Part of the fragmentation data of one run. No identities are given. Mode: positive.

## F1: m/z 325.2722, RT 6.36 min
# m/e	rel_int
325.271	999
323.259	42
303.276	44
285.271	36
283.315	46
269.256	40
247.244	48
222.043	38
208.089	38
123.040	50
115.054	48
95.088	40
85.018	40
77.006	52

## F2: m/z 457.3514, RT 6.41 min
# m/e	rel_int
457.348	999
455.278	18
437.060	18
391.188	27
367.100	18
337.059	19
307.177	23
262.146	25
228.217	27
195.135	23
193.085	25
127.111	24
109.097	18
87.046	18

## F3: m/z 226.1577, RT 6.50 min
# m/e	rel_int
221.146	195
219.176	137
215.144	129
212.145	999
211.166	149
203.140	642
199.181	178
197.115	129
194.137	207
185.126	240
154.123	124
143.961	203
115.116	124
97.106	187

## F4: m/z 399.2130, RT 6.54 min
# m/e	rel_int
399.209	999
397.298	177
397.199	90
397.122	71
379.312	106
379.260	116
353.281	74
343.259	74
331.302	84
255.125	74
243.070	77
222.981	77
198.089	71
95.084	74

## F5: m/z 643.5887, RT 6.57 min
# m/e	rel_int
643.587	999
624.402	28
393.298	30
392.287	56
391.306	359
389.299	39
358.248	27
171.011	75
161.142	30
153.003	81
138.007	30
137.009	287
123.011	59
121.014	300

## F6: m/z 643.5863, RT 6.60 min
# m/e	rel_int
643.590	999
625.559	40
393.303	59
392.310	181
391.306	406
373.281	48
171.014	74
155.024	59
154.004	43
153.005	193
137.009	469
122.014	73
121.013	323
118.998	66

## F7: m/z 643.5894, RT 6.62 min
# m/e	rel_int
643.588	999
625.560	40
407.297	44
392.310	136
391.308	408
389.290	36
373.293	63
171.013	89
154.004	55
153.001	120
137.009	213
122.014	77
121.014	250
118.999	52

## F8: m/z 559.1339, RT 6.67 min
# m/e	rel_int
559.133	999
557.405	53
519.263	35
503.388	32
497.311	32
373.105	75
358.068	62
355.071	47
267.003	42
248.993	35
226.062	58
226.026	36
225.044	46
223.131	40

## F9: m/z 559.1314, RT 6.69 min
# m/e	rel_int
559.133	999
373.098	44
372.110	30
357.068	76
356.071	26
355.066	26
299.062	37
286.005	26
281.051	28
227.043	51
225.057	34
223.064	49
209.029	40
207.034	42

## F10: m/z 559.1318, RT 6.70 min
# m/e	rel_int
559.130	999
373.097	29
357.072	71
356.072	32
301.215	25
301.057	24
299.066	43
227.042	29
226.046	41
225.061	33
224.063	24
223.066	51
208.033	22
207.033	25

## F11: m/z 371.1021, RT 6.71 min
# m/e	rel_int
357.068	178
356.069	362
355.071	999
299.064	207
287.005	130
286.013	210
285.011	809
281.051	131
268.982	224
267.998	82
267.000	453
265.020	127
250.970	143
91.058	257

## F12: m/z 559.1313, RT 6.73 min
# m/e	rel_int
559.133	999
557.357	39
461.359	31
391.199	32
357.068	94
331.753	36
307.131	51
268.002	52
233.122	48
225.048	64
223.066	88
199.146	33
161.066	31
81.069	34

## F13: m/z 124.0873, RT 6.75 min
# m/e	rel_int
124.085	999
119.954	43
116.955	54
106.071	152
81.046	72

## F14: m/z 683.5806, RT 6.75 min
# m/e	rel_int
516.428	45
515.917	50
515.425	60
369.250	61
368.291	86
360.291	71
359.775	48
359.282	195
355.287	76
354.287	300
353.288	999
351.279	49
350.273	172
116.057	43

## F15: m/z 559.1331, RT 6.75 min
# m/e	rel_int
559.128	999
557.406	328
465.227	159
415.338	267
387.264	131
339.146	145
301.223	159
286.999	127
282.072	131
179.964	122
136.074	145
130.994	122
123.081	150
114.982	159

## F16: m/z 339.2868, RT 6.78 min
# m/e	rel_int
339.287	999
337.309	72
303.301	108
265.103	92
209.081	49
193.087	51
190.115	51
170.183	67
151.157	77
123.111	82
123.045	141
109.066	77
97.067	74
84.091	67

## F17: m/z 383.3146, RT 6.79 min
# m/e	rel_int
383.311	999
381.256	263
381.153	74
351.250	112
342.805	99
327.181	96
323.043	83
301.249	106
177.999	131
163.088	128
159.083	90
137.047	83
122.107	115
117.063	80

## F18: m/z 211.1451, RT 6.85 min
# m/e	rel_int
211.149	999
183.147	137
168.114	51
167.150	54
154.074	115
152.126	107
151.088	54
151.049	51
147.063	80
92.045	37

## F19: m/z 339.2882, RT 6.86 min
# m/e	rel_int
339.291	999
337.324	89
337.240	57
337.169	55
337.112	38
297.331	49
297.112	64
296.339	53
242.135	51
229.061	49
223.061	53
209.094	42
125.132	74
123.119	64

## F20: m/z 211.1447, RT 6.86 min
# m/e	rel_int
211.143	999
194.077	72
193.041	61
185.167	84
183.158	115
155.162	95
155.072	82
154.072	69
144.990	82
109.101	82
99.055	59
98.061	138
86.102	79
85.039	66

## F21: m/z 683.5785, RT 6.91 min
# m/e	rel_int
523.424	76
516.424	84
515.927	150
515.423	91
359.792	138
359.281	141
355.291	75
354.286	243
353.286	999
351.281	76
350.283	229
342.775	75
233.144	106
224.135	121

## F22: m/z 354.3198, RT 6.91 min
# m/e	rel_int
332.310	252
331.303	999
313.295	896
295.283	382
147.083	179
145.106	162
131.089	162
127.092	148
117.073	399
113.080	377
101.041	306
99.062	576
77.005	290
75.026	309

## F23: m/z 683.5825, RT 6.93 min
# m/e	rel_int
517.428	146
515.424	171
368.789	160
368.290	113
360.282	140
359.786	187
359.279	481
354.289	319
353.283	999
350.778	195
350.279	234
341.270	105
224.136	121
163.124	68

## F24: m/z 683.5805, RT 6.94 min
# m/e	rel_int
643.600	44
516.929	57
515.419	76
368.787	86
359.278	205
355.290	70
354.288	394
353.333	88
353.286	999
350.775	75
350.275	101
215.130	60
203.141	70

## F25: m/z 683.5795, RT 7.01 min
# m/e	rel_int
515.427	178
375.274	134
359.319	145
359.284	193
355.684	131
355.288	164
354.286	254
353.284	999
351.273	229
350.791	280
350.272	203
215.119	134
203.138	207
137.007	127

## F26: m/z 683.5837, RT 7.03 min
# m/e	rel_int
516.417	104
515.931	72
515.100	69
368.286	189
359.779	76
359.285	219
354.292	244
353.286	999
350.281	328
341.275	62
329.403	60
325.128	60
233.146	60
137.072	64

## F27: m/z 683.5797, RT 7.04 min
# m/e	rel_int
515.936	112
515.425	105
368.288	181
359.784	114
359.280	71
355.288	96
354.287	331
353.288	999
351.775	73
351.286	60
350.773	64
350.279	128
215.132	131
212.146	85

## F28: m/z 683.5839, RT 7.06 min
# m/e	rel_int
516.420	51
515.930	54
368.787	51
368.287	62
359.787	102
359.283	233
355.284	40
354.288	288
353.284	999
350.269	151
341.775	46
224.134	47

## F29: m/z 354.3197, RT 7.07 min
# m/e	rel_int
354.320	161
332.308	189
331.304	999
314.296	151
313.295	618
295.282	321
131.089	336
129.073	155
117.073	270
113.078	327
101.042	171
99.063	337
77.005	268
75.026	181

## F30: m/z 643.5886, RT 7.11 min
# m/e	rel_int
643.588	999
641.482	63
392.308	92
391.309	243
373.294	127
171.013	99
155.021	77
153.005	295
139.025	66
137.009	466
122.013	91
121.015	561
118.999	86
104.981	65

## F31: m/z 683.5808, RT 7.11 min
# m/e	rel_int
516.416	67
515.920	68
515.442	86
368.286	61
359.786	82
359.278	182
354.289	423
353.288	999
350.778	90
350.277	93
342.006	50
212.144	47
206.122	45
175.140	64

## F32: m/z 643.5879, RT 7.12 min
# m/e	rel_int
643.588	999
641.488	58
626.573	44
625.572	45
407.303	37
392.310	77
391.304	271
389.293	42
171.016	65
153.003	166
137.010	272
123.010	36
121.014	264
118.999	69

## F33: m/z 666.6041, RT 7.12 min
# m/e	rel_int
663.489	48
646.610	49
645.593	64
644.593	386
643.589	999
391.308	505
385.240	56
373.293	76
171.017	141
153.006	194
139.008	58
137.009	422
121.013	432
118.998	64

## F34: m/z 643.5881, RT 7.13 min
# m/e	rel_int
643.587	999
626.578	35
392.313	79
391.309	438
373.301	46
171.013	107
155.018	32
154.004	44
153.004	189
138.010	39
137.010	469
122.015	70
121.014	217
118.998	107

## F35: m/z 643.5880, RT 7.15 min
# m/e	rel_int
643.589	999
625.581	50
393.308	44
392.310	103
391.307	470
373.296	30
171.017	44
155.016	28
153.003	95
138.007	36
137.009	177
122.014	56
121.013	231
119.001	38

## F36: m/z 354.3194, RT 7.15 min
# m/e	rel_int
354.322	164
332.306	286
331.304	999
313.291	746
295.286	467
147.083	224
131.088	387
129.073	171
117.073	253
113.078	318
101.041	254
99.063	322
77.004	270
75.026	198

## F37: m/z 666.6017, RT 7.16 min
# m/e	rel_int
645.592	114
644.585	293
643.586	999
393.308	60
392.317	62
391.308	444
171.018	62
153.002	189
139.010	65
137.009	404
122.012	64
121.014	370
119.002	66
75.026	46

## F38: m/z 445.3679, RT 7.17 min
# m/e	rel_int
445.367	999
443.393	64
443.319	88
431.309	115
405.175	91
343.993	97
343.028	97
207.031	88
205.013	88
196.975	61
178.095	82
166.080	64
155.075	100
113.044	67

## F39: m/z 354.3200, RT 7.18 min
# m/e	rel_int
354.323	102
332.308	219
331.305	999
314.296	178
313.293	462
295.284	246
147.084	148
131.090	239
117.072	185
113.078	204
101.040	149
99.062	166
77.006	270
75.026	153

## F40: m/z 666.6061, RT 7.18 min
# m/e	rel_int
645.599	194
644.590	460
643.587	999
392.310	83
391.307	519
171.014	251
155.018	186
153.002	327
139.003	117
138.007	126
137.009	648
122.016	104
121.014	709
119.000	166

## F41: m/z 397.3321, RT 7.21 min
# m/e	rel_int
397.329	999
395.315	49
395.173	41
375.176	49
366.773	52
354.286	62
333.200	43
274.094	64
225.115	51
207.139	47
195.016	65
143.094	43
142.118	41
137.132	60

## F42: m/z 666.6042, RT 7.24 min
# m/e	rel_int
645.589	119
644.587	774
643.589	999
392.307	194
391.307	645
374.287	105
373.292	132
171.014	136
153.005	490
139.007	134
137.008	602
123.014	110
121.014	861
118.999	169

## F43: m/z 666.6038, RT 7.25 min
# m/e	rel_int
645.590	190
644.595	597
643.588	999
625.583	51
393.309	60
392.312	254
391.308	599
374.306	79
171.015	56
153.000	91
138.010	44
137.008	320
121.013	368
119.000	53

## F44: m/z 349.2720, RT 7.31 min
# m/e	rel_int
349.268	999
336.042	118
295.287	171
291.970	137
278.174	255
248.997	142
248.120	132
181.038	122
127.159	132
123.123	142
121.096	127
104.986	142
85.101	343
85.082	152

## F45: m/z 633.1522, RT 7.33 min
# m/e	rel_int
633.152	999
631.495	28
631.456	26
431.089	35
373.100	71
372.105	56
371.099	29
357.068	45
356.075	51
285.014	28
281.052	49
227.052	38
225.074	29
223.060	33

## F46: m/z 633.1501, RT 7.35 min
# m/e	rel_int
633.151	999
447.118	35
374.094	29
373.101	96
372.105	28
371.100	33
357.066	38
356.067	50
355.069	26
301.053	27
299.076	35
283.050	30
225.049	27
223.065	43

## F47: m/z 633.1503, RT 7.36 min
# m/e	rel_int
633.151	999
447.118	17
373.098	49
372.103	32
371.105	27
358.072	24
357.070	44
356.074	23
355.075	27
301.062	18
299.060	19
225.063	28
223.067	37
207.033	18

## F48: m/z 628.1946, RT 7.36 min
# m/e	rel_int
429.089	242
373.098	245
372.103	269
371.103	984
356.074	302
355.071	999
299.063	463
285.011	307
283.033	192
281.051	431
266.999	498
225.044	717
223.065	807
207.033	487

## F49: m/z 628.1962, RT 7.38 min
# m/e	rel_int
391.305	222
372.104	207
371.103	999
355.073	843
299.064	386
297.085	168
285.013	200
281.054	307
267.001	274
225.044	408
223.064	545
207.032	402
137.009	204
121.014	217

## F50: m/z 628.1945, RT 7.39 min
# m/e	rel_int
392.313	390
391.309	806
372.106	308
371.106	999
356.067	305
355.070	925
299.062	520
281.051	494
225.044	449
223.064	605
207.035	297
153.002	293
137.008	605
121.013	761

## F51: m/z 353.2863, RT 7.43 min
# m/e	rel_int
332.308	229
331.305	999
314.295	87
313.295	404
295.283	195
147.084	119
145.105	82
131.089	183
121.069	90
117.074	190
113.079	126
99.062	200
77.005	222
75.026	200

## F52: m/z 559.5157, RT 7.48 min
# m/e	rel_int
559.519	999
557.402	37
540.247	35
472.384	28
377.199	23
277.159	30
229.016	28
207.167	49
178.942	25
175.130	27
143.022	29
119.085	26
111.118	26
75.062	26

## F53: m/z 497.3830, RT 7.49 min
# m/e	rel_int
497.386	999
495.391	105
475.765	138
475.398	234
458.398	100
361.255	96
279.208	138
247.245	138
239.120	109
205.110	117
155.018	134
137.010	263
121.015	326
109.101	105

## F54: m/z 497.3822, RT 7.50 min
# m/e	rel_int
497.380	999
368.316	191
235.137	122
223.121	221
211.145	130
207.104	113
171.015	217
153.090	139
153.005	178
137.009	243
123.121	143
123.022	182
121.016	135
104.983	152

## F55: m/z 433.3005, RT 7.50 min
# m/e	rel_int
431.349	193
267.091	238
229.002	153
210.985	149
197.013	254
195.998	197
194.997	326
181.977	193
180.982	262
179.002	999
164.981	290
129.106	149
105.033	145
101.041	177

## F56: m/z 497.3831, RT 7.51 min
# m/e	rel_int
497.385	999
495.282	140
477.404	140
475.397	212
365.224	90
205.112	134
198.072	87
182.165	90
137.009	100
130.064	109
121.013	180
99.043	118
89.058	106
83.085	90

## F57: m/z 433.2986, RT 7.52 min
# m/e	rel_int
433.301	999
431.367	108
351.195	122
282.116	110
281.109	192
249.076	151
214.985	156
213.011	127
210.996	161
197.013	348
195.000	415
180.975	142
179.004	348
143.017	115

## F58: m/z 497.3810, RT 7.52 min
# m/e	rel_int
497.382	999
495.385	187
477.417	160
476.399	145
475.404	206
359.285	114
229.055	114
205.110	164
179.069	103
137.008	153
123.017	111
121.103	103
121.014	320
85.065	103

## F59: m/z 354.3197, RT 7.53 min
# m/e	rel_int
354.319	146
332.311	203
331.304	999
314.295	202
313.291	652
295.284	314
147.084	155
131.089	249
129.074	169
113.080	283
101.043	129
99.063	294
77.005	287
75.026	173

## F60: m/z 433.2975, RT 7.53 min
# m/e	rel_int
433.295	999
431.351	155
297.094	127
281.108	220
267.084	124
229.008	152
213.011	274
210.984	133
199.000	133
194.996	533
180.000	195
178.999	378
165.991	158
164.990	257

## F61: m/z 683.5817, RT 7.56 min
# m/e	rel_int
681.484	51
559.521	59
522.929	46
515.906	77
515.413	65
371.038	57
368.291	98
359.290	130
355.069	72
354.289	464
353.287	999
224.135	52
141.077	46
109.098	42

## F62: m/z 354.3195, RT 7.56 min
# m/e	rel_int
332.306	189
331.303	999
314.299	155
313.294	595
295.285	351
147.083	204
131.088	302
117.073	186
113.078	277
101.041	181
99.062	242
89.043	124
77.006	152
75.027	128

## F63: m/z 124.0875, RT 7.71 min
# m/e	rel_int
124.089	999
95.037	65
83.058	135

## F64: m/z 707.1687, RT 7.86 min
# m/e	rel_int
707.166	999
705.546	55
563.508	71
448.122	56
431.081	53
371.102	84
357.066	41
356.076	42
355.068	39
299.061	51
285.946	41
243.170	49
223.063	75
90.982	46

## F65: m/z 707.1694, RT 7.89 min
# m/e	rel_int
707.171	999
564.518	52
563.500	63
430.084	45
373.099	59
371.100	73
360.035	37
357.078	41
356.074	49
355.064	50
297.086	55
282.054	36
225.049	40
223.059	74

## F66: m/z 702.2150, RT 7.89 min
# m/e	rel_int
446.119	421
445.123	524
429.089	794
372.102	459
371.104	999
355.076	599
341.022	519
299.060	880
281.054	621
265.017	529
225.051	410
223.064	729
209.013	394
207.033	939

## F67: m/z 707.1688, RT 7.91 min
# m/e	rel_int
707.171	999
564.511	27
563.504	44
447.118	33
431.086	39
373.101	56
372.102	31
371.108	39
357.067	35
355.072	42
300.064	53
285.015	39
267.007	44
223.062	55

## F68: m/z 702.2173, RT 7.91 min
# m/e	rel_int
429.093	389
372.105	299
371.104	999
359.029	232
355.067	464
299.061	434
297.083	251
285.011	542
281.049	284
225.045	696
224.066	238
223.064	622
207.036	429
149.046	242

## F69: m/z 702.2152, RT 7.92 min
# m/e	rel_int
445.122	378
429.091	510
372.104	350
371.104	999
356.071	251
355.071	867
299.063	422
297.085	351
285.010	349
281.054	325
267.001	300
225.045	402
223.065	649
207.034	219

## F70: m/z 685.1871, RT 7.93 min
# m/e	rel_int
445.123	534
429.090	646
372.104	372
371.099	986
359.030	539
355.069	999
299.060	372
285.012	489
281.053	538
267.001	517
225.044	607
223.064	738
207.033	418
149.046	282

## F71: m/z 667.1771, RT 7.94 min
# m/e	rel_int
430.094	363
429.090	999
360.031	420
359.031	864
355.071	555
341.023	266
285.010	244
266.994	210
239.096	450
225.041	422
221.086	280
207.035	192
149.047	446
147.066	256

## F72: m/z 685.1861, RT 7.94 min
# m/e	rel_int
446.118	404
445.122	739
429.091	869
371.107	999
359.030	507
356.074	486
355.071	915
299.065	435
285.011	401
281.051	531
266.998	643
225.046	697
223.065	712
191.002	332

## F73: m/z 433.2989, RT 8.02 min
# m/e	rel_int
351.184	235
282.110	275
268.092	295
267.094	346
265.077	187
249.078	235
213.004	410
197.015	342
194.996	625
180.005	215
179.003	999
176.981	231
164.989	458
137.010	199

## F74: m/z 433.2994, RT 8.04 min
# m/e	rel_int
433.297	999
351.195	148
281.108	266
249.079	194
213.006	436
199.012	164
198.977	194
197.014	381
196.979	203
194.999	475
180.983	260
180.007	179
179.003	814
164.984	330

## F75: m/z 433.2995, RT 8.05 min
# m/e	rel_int
433.297	999
281.106	294
263.101	239
229.006	233
213.009	151
210.987	151
197.009	233
196.977	436
195.000	608
180.978	160
179.005	427
164.987	321
149.022	206
133.013	164

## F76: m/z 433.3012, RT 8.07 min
# m/e	rel_int
433.298	999
281.111	145
267.089	302
229.002	230
212.998	210
210.994	352
198.992	210
197.015	310
195.998	264
194.997	276
180.981	368
179.999	256
179.001	788
164.986	842

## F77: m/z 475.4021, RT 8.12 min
# m/e	rel_int
475.402	999
450.149	136
433.298	164
391.308	319
363.177	131
292.213	131
223.122	431
220.191	145
205.109	145
177.011	141
153.000	202
139.030	141
137.011	422
121.012	399

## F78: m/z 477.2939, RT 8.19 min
# m/e	rel_int
475.398	285
421.230	186
392.311	40
391.304	65
366.174	82
365.168	999
363.175	50
310.104	69
309.104	360
253.045	119
223.121	75
153.001	61
147.115	41
137.007	50

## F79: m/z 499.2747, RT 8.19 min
# m/e	rel_int
499.274	999
483.376	128
475.398	236
475.355	97
315.164	102
223.119	99
221.104	99
178.166	99
137.009	292
122.012	221
121.014	295
118.998	162
104.987	82
95.083	85

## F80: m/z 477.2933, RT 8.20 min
# m/e	rel_int
475.397	171
421.234	194
391.305	93
383.178	62
366.171	344
365.167	999
310.110	123
309.107	381
253.043	214
153.002	106
147.115	101
137.008	121
121.013	141
91.052	82

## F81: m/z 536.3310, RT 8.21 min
# m/e	rel_int
499.275	480
477.299	218
422.243	204
421.229	415
366.161	200
365.168	999
309.111	254
299.303	311
282.278	490
281.296	226
255.046	154
254.046	297
253.041	140
213.967	165

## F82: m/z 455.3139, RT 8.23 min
# m/e	rel_int
455.317	999
453.388	63
422.392	65
310.309	61
303.224	57
223.123	124
211.148	73
171.013	81
155.023	55
153.006	61
137.011	97
121.106	59
121.014	136
99.110	67

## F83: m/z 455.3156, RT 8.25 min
# m/e	rel_int
455.318	999
391.299	180
363.717	97
324.146	134
257.996	109
239.119	160
237.226	105
171.017	113
170.154	252
140.116	147
137.094	105
137.007	122
121.014	453
111.081	118

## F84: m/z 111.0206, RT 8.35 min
# m/e	rel_int
111.024	74
109.075	103
107.011	65
105.994	65
100.008	97
98.000	88
97.009	537
94.000	62
93.004	118
89.003	212
88.006	999
79.996	227
79.000	362

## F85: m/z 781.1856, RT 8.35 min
# m/e	rel_int
781.188	999
447.117	193
445.126	123
411.147	101
374.097	104
373.091	110
372.100	104
371.097	135
357.071	113
355.064	104
299.072	107
287.260	104
287.207	104
113.137	107

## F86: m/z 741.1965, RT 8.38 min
# m/e	rel_int
503.113	270
429.093	192
359.031	228
355.070	281
300.071	192
299.062	999
283.045	192
281.053	507
265.020	198
239.099	226
225.044	294
207.032	253
149.043	283
147.065	245

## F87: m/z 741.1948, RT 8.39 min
# m/e	rel_int
503.114	461
429.090	389
415.036	419
359.029	358
355.071	290
341.018	255
300.064	223
299.065	999
281.053	623
225.045	336
221.083	295
167.056	268
149.046	448
147.068	373

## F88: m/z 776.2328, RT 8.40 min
# m/e	rel_int
446.120	255
445.126	416
429.089	228
371.105	999
355.074	698
299.064	393
297.082	280
285.012	292
281.052	488
268.981	204
266.998	329
225.046	232
223.064	334
207.033	249

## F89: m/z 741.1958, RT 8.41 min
# m/e	rel_int
503.108	244
429.092	270
415.040	235
359.030	295
355.070	250
326.970	188
300.065	224
299.063	999
281.053	572
239.094	245
225.044	257
167.056	236
149.045	586
147.067	469

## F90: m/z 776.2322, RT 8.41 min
# m/e	rel_int
445.123	450
429.092	400
372.104	536
371.102	999
355.071	678
341.021	288
299.063	711
285.009	463
281.051	488
267.000	541
225.043	716
223.063	656
207.034	324
149.045	265

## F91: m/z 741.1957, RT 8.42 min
# m/e	rel_int
503.105	214
429.088	264
415.039	281
359.030	526
341.019	211
301.063	208
300.063	290
299.062	999
281.052	560
239.096	300
225.044	276
221.087	321
149.046	488
147.067	424

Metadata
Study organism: Homo sapiens
Instrument: maXis
Preparation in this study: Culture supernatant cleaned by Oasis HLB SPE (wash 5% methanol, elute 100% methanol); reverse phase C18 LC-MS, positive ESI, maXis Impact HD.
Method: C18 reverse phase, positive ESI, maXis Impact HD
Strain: Lactobacillus crispatus EX533959VC07
Extract: SPE, 100% methanol elution
Material: culture supernatant
Medium: brain heart infusion broth
Setting: aerobic
Project: HMP cultures full set
Keywords: bacteria, cultures, gut
Accession: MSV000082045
